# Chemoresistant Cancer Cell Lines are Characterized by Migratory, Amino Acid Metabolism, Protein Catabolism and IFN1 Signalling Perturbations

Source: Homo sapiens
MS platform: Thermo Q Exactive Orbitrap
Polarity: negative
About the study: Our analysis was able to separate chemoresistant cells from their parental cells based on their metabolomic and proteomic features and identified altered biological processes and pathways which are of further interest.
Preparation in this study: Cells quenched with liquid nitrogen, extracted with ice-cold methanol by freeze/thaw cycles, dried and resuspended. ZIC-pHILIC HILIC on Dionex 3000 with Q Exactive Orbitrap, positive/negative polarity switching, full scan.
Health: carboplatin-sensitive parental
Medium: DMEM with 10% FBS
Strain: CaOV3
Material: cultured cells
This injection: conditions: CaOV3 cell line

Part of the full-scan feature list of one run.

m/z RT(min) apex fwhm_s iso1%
194.988 14.42 1.1e6 19 -
659.971 14.42 9.9e5 5 -
898.823 14.42 8.4e5 9 -
210.038 14.42 8.2e5 12 -
726.912 14.42 7.8e5 16 -
608.841 14.42 7.0e5 10 -
154.996 14.42 6.8e5 16 -
554.008 14.42 6.8e5 11 -
538.940 14.42 6.4e5 15 -
224.973 14.42 6.4e5 20 -
376.906 14.44 4.5e6 21 -
131.035 14.44 3.7e6 19 -
474.966 14.44 3.2e6 16 -
558.948 14.44 2.3e6 19 -
496.948 14.44 2.3e6 16 -
430.878 14.44 2.0e6 21 -
300.952 14.44 1.5e6 23 -
520.910 14.44 1.5e6 21 -
564.873 14.44 1.2e6 10 -
686.894 14.44 1.1e6 15 -
642.931 14.44 1.1e6 19 -
586.980 14.44 9.0e5 13 -
267.010 14.44 9.0e5 18 -
210.002 14.44 8.3e5 10 -
544.844 14.44 7.9e5 16 -
212.065 14.44 6.6e5 8 -
332.107 14.44 6.5e5 8 -
626.874 14.44 5.9e5 11 -
628.970 14.44 5.8e5 9 -
666.021 14.44 5.7e5 9 -
390.984 14.45 3.2e6 16 -
263.038 14.45 2.4e6 20 -
149.045 14.45 2.3e6 22 -
256.926 14.45 1.9e6 39 -
190.955 14.45 1.9e6 78 -
564.998 14.45 1.8e6 13 -
246.981 14.45 1.8e6 20 -
268.963 14.45 1.7e6 20 -
310.126 14.45 1.5e6 8 -
195.051 14.45 1.5e6 16 -
498.928 14.45 1.4e6 16 -
458.909 14.45 1.3e6 15 -
142.020 14.45 1.0e6 16 -
575.989 14.45 1.0e6 12 -
748.894 14.45 9.1e5 10 -
374.927 14.45 8.8e5 14 -
512.016 14.45 8.2e5 12 -
670.962 14.45 8.0e5 6 -
315.967 14.45 7.9e5 10 -
286.937 14.45 7.7e5 23 -
165.986 14.45 7.5e5 15 -
760.994 14.45 7.0e5 13 -
617.980 14.45 6.9e5 13 -
222.916 14.45 6.3e5 38 -
701.964 14.45 6.2e5 7 -
518.929 14.45 6.1e5 8 -
365.045 14.45 6.1e5 13 -
290.945 14.47 4.0e6 19 -
332.916 14.47 2.5e6 15 -
310.935 14.47 1.8e6 18 -
206.988 14.47 1.7e6 22 -
171.027 14.47 1.4e6 15 -
677.012 14.47 1.1e6 11 -
99.006 14.47 1.1e6 18 -
403.082 14.47 1.0e6 12 -
571.048 14.47 8.6e5 13 -
296.920 14.47 8.1e5 29 -
95.014 14.47 8.0e5 16 -
299.098 14.47 7.5e5 12 -
438.880 14.47 7.1e5 21 -
463.976 14.47 6.5e5 18 -
125.993 14.48 3.6e6 19 -
218.950 14.48 3.3e6 18 -
203.017 14.48 2.7e6 16 -
436.927 14.48 1.8e6 21 -
412.966 14.48 1.7e6 17 -
205.009 14.48 1.2e6 22 -
266.984 14.48 9.9e5 18 -
452.985 14.48 9.5e5 15 -
322.001 14.48 9.4e5 16 -
283.041 14.48 9.1e5 11 -
455.947 14.48 8.4e5 19 -
602.913 14.48 8.3e5 13 -
536.842 14.48 8.2e5 20 -
502.874 14.48 7.8e5 19 -
600.938 14.48 6.8e5 11 -
611.930 14.48 6.7e5 16 -
593.029 14.48 6.7e5 12 -
239.077 14.48 6.7e5 14 -
642.806 14.48 6.1e5 5 -
503.988 14.48 5.8e5 11 -
330.963 14.50 4.7e6 19 -
414.945 14.50 3.4e6 19 -
352.945 14.50 3.2e6 18 -
381.101 14.50 3.0e6 15 22
127.001 14.50 2.4e6 15 -
176.044 14.50 2.1e6 14 -
369.002 14.50 1.5e6 18 -
127.051 14.50 1.5e6 12 -
655.030 14.50 1.3e6 11 -
245.002 14.50 1.2e6 17 -
270.942 14.50 1.2e6 18 -
87.009 14.50 1.2e6 27 -
258.942 14.50 1.2e6 15 -
523.007 14.50 1.1e6 16 -
448.943 14.50 1.1e6 17 -
542.892 14.50 9.8e5 23 -
487.065 14.50 9.3e5 12 -
387.972 14.50 9.2e5 16 -
111.006 14.50 8.9e5 16 -
321.080 14.50 8.8e5 19 -
219.048 14.50 8.0e5 20 -
85.029 14.50 7.6e5 16 -
305.023 14.50 7.3e5 5 -
536.967 14.50 6.9e5 11 -
533.999 14.50 6.6e5 16 -
212.021 14.50 6.5e5 7 -
648.979 14.50 6.3e5 8 -
425.065 14.50 5.8e5 5 -
624.028 14.50 5.7e5 9 -
142.996 14.51 3.6e6 19 -
292.924 14.51 3.4e6 18 -
223.020 14.51 2.4e6 18 -
328.984 14.51 2.2e6 18 -
224.999 14.51 2.1e6 23 -
269.088 14.51 2.1e6 18 -
100.001 14.51 1.7e6 57 -
324.914 14.51 1.6e6 25 -
308.981 14.51 1.2e6 18 -
282.008 14.51 1.2e6 15 -
288.991 14.51 1.2e6 15 -
142.012 14.51 8.4e5 41 -
312.953 14.51 8.0e5 18 -
449.026 14.51 5.7e5 10 -
307.002 14.53 3.2e6 21 -
285.020 14.53 1.5e6 21 -
398.888 14.53 1.3e6 18 -
334.125 14.53 1.0e6 15 -
392.963 14.53 9.8e5 22 -
139.001 14.53 9.1e5 20 -
310.973 14.53 6.0e5 20 -
604.968 14.53 5.8e5 5 -
220.918 14.54 1.8e6 36 -
168.965 14.54 1.1e6 12 -
343.062 14.54 1.0e6 10 -
739.011 14.54 8.2e5 13 -
222.954 14.54 7.3e5 40 -
215.004 14.54 6.9e5 7 -
505.967 14.54 6.7e5 15 -
282.931 14.54 6.4e5 22 -
551.986 14.54 6.4e5 16 -
372.974 14.54 6.4e5 16 -
144.038 14.54 6.0e5 16 -
157.036 14.56 2.2e6 16 -
183.027 14.56 1.0e6 23 -
262.054 14.56 6.2e5 17 -
198.975 14.57 1.3e6 24 -
284.983 14.57 7.6e5 13 -
125.024 14.57 6.8e5 30 -
247.901 14.57 6.2e5 30 -
361.124 14.57 5.9e5 12 -
358.910 14.57 5.8e5 13 -
330.880 14.59 2.0e6 36 -
394.850 14.59 1.9e6 37 -
350.883 14.59 8.6e5 35 -
244.918 14.59 8.0e5 42 -
180.965 14.59 7.9e5 26 -
210.975 14.59 6.7e5 20 -
392.854 14.60 5.2e6 34 -
436.843 14.60 2.3e6 32 -
220.957 14.60 2.2e6 42 -
304.940 14.60 1.2e6 41 -
311.930 14.60 1.2e6 50 -
377.899 14.60 8.0e5 27 -
155.065 14.60 7.1e5 17 -
225.061 14.60 7.0e5 18 -
214.993 14.60 6.9e5 7 -
240.986 14.60 6.9e5 28 -
102.957 14.62 2.9e6 41 -
329.979 14.62 2.2e6 12 -
564.789 14.62 2.2e6 35 -
435.943 14.62 1.9e6 16 -
200.054 14.62 1.4e6 15 -
604.783 14.62 9.0e5 35 -
288.070 14.62 7.4e5 13 -
506.901 14.62 6.3e5 13 -
638.889 14.62 6.0e5 10 -
458.826 14.63 5.0e6 34 -
266.088 14.63 3.6e6 15 -
351.961 14.63 3.4e6 14 -
391.953 14.63 1.5e6 14 -
497.944 14.63 1.2e6 11 -
519.924 14.63 9.8e5 13 -
566.788 14.63 7.8e5 30 -
647.871 14.63 6.6e5 6 -
558.773 14.63 6.1e5 6 -
285.989 14.65 3.9e6 14 -
457.925 14.65 2.3e6 12 -
224.015 14.65 2.1e6 16 -
413.961 14.65 1.3e6 14 -
563.890 14.65 1.2e6 13 -
541.907 14.65 1.1e6 17 -
500.816 14.65 1.0e6 28 -
258.059 14.65 1.0e6 20 -
320.096 14.65 9.5e5 12 -
170.043 14.65 9.5e5 15 -
438.841 14.65 9.3e5 21 -
532.925 14.65 9.3e5 7 -
445.926 14.65 7.3e5 11 -
670.755 14.65 6.9e5 25 -
414.861 14.66 1.5e6 32 -
194.004 14.66 1.2e6 15 -
104.954 14.66 1.1e6 41 -
511.897 14.66 7.1e5 11 -
467.878 14.66 6.7e5 12 -
158.043 14.68 4.7e6 14 -
202.033 14.68 3.5e6 14 -
354.859 14.68 3.3e6 34 -
498.818 14.68 2.4e6 31 -
493.901 14.68 6.1e5 11 -
202.934 14.68 6.0e5 28 -
682.705 14.68 5.7e5 5 -
180.025 14.69 4.8e6 15 -
197.991 14.69 2.9e6 14 -
303.955 14.69 2.9e6 12 -
140.033 14.69 2.6e6 15 -
268.104 14.69 2.0e6 11 -
299.969 14.69 2.0e6 12 -
172.022 14.69 1.4e6 12 -
339.962 14.69 1.2e6 14 -
343.948 14.69 1.2e6 17 -
387.938 14.69 8.9e5 14 -
259.091 14.69 8.1e5 9 -
515.884 14.69 6.4e5 11 -
713.473 14.69 6.4e5 16 -
542.809 14.69 6.2e5 25 -
128.032 14.71 3.0e6 11 -
516.784 14.71 2.5e6 31 -
212.014 14.71 2.3e6 11 -
460.823 14.71 1.7e6 34 -
409.919 14.71 1.2e6 15 -
361.914 14.71 1.2e6 14 -
339.932 14.71 1.1e6 14 -
622.750 14.71 1.0e6 45 -
147.996 14.71 9.2e5 12 -
332.877 14.71 8.5e5 36 -
281.974 14.71 7.7e5 9 -
154.027 14.71 7.4e5 11 -
294.036 14.71 7.3e5 15 -
305.953 14.71 7.3e5 13 -
353.863 14.71 7.0e5 16 -
363.911 14.71 6.7e5 13 -
445.896 14.71 6.1e5 5 -
233.997 14.72 3.2e6 12 -
178.006 14.72 2.6e6 14 -
237.984 14.72 2.0e6 13 -
185.991 14.72 1.6e6 11 -
251.963 14.72 1.4e6 11 -
293.099 14.72 1.3e6 15 -
199.988 14.72 1.2e6 13 -
233.968 14.72 9.8e5 13 -
291.956 14.72 8.0e5 14 -
449.911 14.72 7.6e5 14 -
397.891 14.72 6.2e5 11 -
442.893 14.72 6.2e5 16 -
410.820 14.74 4.9e6 36 -
346.845 14.74 3.2e6 45 -
487.305 14.74 2.5e6 37 -
255.950 14.74 1.7e6 10 -
561.967 14.74 7.9e5 14 -
399.887 14.74 6.7e5 13 -
251.918 14.74 5.9e5 13 -
145.999 14.76 2.6e6 13 -
450.812 14.76 1.6e6 25 -
388.838 14.76 1.3e6 28 -
367.105 14.76 9.8e5 18 -
257.947 14.76 9.7e5 12 -
341.929 14.76 8.8e5 12 -
253.914 14.76 8.3e5 15 -
253.960 14.76 5.9e5 7 -
518.782 14.77 1.5e6 32 -
456.006 14.77 1.5e6 12 -
405.933 14.77 1.2e6 12 -
489.303 14.77 9.6e5 15 -
171.834 14.77 8.1e5 17 -
282.958 14.77 7.5e5 22 -
244.033 14.77 6.1e5 11 -
272.054 14.77 6.0e5 8 -
573.845 14.77 5.7e5 6 -
429.981 14.79 1.2e6 13 -
452.810 14.79 1.1e6 31 -
411.822 14.79 6.3e5 6 -
198.909 14.79 6.3e5 5 -
412.817 14.80 3.1e6 27 -
477.986 14.80 1.2e6 13 -
434.023 14.80 9.7e5 10 -
539.986 14.80 7.7e5 11 -
488.308 14.80 7.6e5 26 -
404.804 14.82 3.3e6 38 -
468.778 14.82 3.1e6 39 -
407.999 14.82 2.8e6 12 -
372.022 14.82 2.8e6 14 -
244.059 14.82 2.1e6 17 -
528.734 14.82 2.0e6 35 -
195.051 14.82 1.6e6 13 -
176.826 14.82 1.2e6 17 -
576.741 14.82 1.1e6 37 -
530.732 14.82 1.1e6 17 -
467.955 14.82 1.0e6 14 -
409.996 14.82 9.7e5 11 -
180.952 14.82 9.1e5 16 -
161.976 14.82 7.0e5 18 -
571.920 14.82 6.3e5 11 -
540.828 14.82 6.3e5 36 -
264.909 14.82 5.9e5 21 -
525.914 14.82 5.7e5 10 -
152.534 14.83 5.0e6 15 13
364.035 14.83 3.5e6 12 -
465.957 14.83 1.4e6 15 -
224.916 14.83 1.3e6 43 -
215.072 14.83 1.3e6 6 -
168.043 14.83 1.2e6 12 -
114.954 14.83 1.2e6 40 -
556.777 14.83 1.0e6 16 -
513.962 14.83 1.0e6 14 -
412.040 14.83 8.9e5 14 -
154.928 14.83 7.2e5 17 -
447.970 14.83 6.7e5 7 -
348.843 14.83 6.2e5 25 -
344.848 14.85 5.1e6 45 -
174.828 14.85 4.2e6 20 -
445.972 14.85 2.5e6 15 -
510.769 14.85 1.3e6 24 -
366.032 14.85 1.3e6 13 -
182.058 14.85 1.1e6 15 -
634.700 14.85 8.1e5 35 -
558.775 14.85 7.1e5 9 -
272.089 14.85 6.9e5 11 -
258.996 14.85 6.8e5 38 -
275.994 14.85 6.3e5 13 -
448.795 14.85 5.8e5 7 -
443.975 14.86 3.8e6 15 -
501.933 14.86 1.6e6 13 -
574.744 14.86 1.2e6 37 -
406.802 14.86 1.2e6 38 -
508.121 14.86 9.4e5 15 -
173.831 14.86 8.3e5 19 -
523.915 14.86 7.0e5 15 -
357.929 14.86 6.8e5 17 -
506.901 14.86 6.1e5 14 -
503.930 14.88 1.5e6 15 -
535.943 14.88 8.3e5 8 -
530.103 14.88 6.3e5 9 -
470.775 14.89 2.9e6 38 -
487.938 14.89 8.6e5 18 -
559.892 14.89 6.7e5 11 -
351.043 14.89 6.1e5 15 -
377.901 14.89 6.1e5 24 -
624.745 14.91 8.6e5 22 -
568.727 14.91 7.9e5 10 -
561.890 14.91 7.8e5 9 -
544.875 14.91 5.8e5 10 -
505.927 14.91 5.7e5 13 -
508.771 14.92 1.4e6 18 -
460.767 14.94 1.8e6 33 -
239.012 14.94 1.6e6 41 -
472.773 14.94 8.8e5 32 -
208.921 14.94 6.4e5 28 -
114.936 14.95 1.1e6 16 -
198.910 14.95 1.1e6 20 -
435.858 14.95 6.6e5 9 -
96.972 14.95 6.6e5 11 -
210.975 14.95 6.5e5 22 -
186.931 14.95 6.1e5 6 -
265.921 14.95 5.9e5 10 -
174.931 14.97 1.4e6 21 -
278.916 14.97 8.8e5 14 -
660.794 14.97 7.2e5 9 -
480.878 14.97 7.2e5 13 -
340.851 14.97 6.8e5 25 -
506.755 14.97 6.7e5 33 -
234.952 14.97 6.2e5 16 -
360.835 14.97 5.7e5 18 -
219.034 14.98 1.7e6 42 -
238.903 14.98 1.3e6 22 -
364.895 14.98 9.7e5 15 -
395.096 14.98 9.5e5 15 -
352.931 14.98 8.5e5 16 -
516.855 14.98 7.7e5 25 -
602.836 14.98 7.3e5 16 -
176.993 15.00 2.8e6 41 -
118.969 15.00 2.7e6 19 -
254.871 15.00 1.9e6 17 -
362.897 15.00 1.1e6 23 -
176.928 15.00 1.0e6 15 -
316.955 15.00 1.0e6 20 -
280.978 15.00 9.8e5 19 -
460.892 15.00 9.1e5 18 -
490.111 15.00 8.8e5 17 -
422.920 15.00 7.9e5 20 -
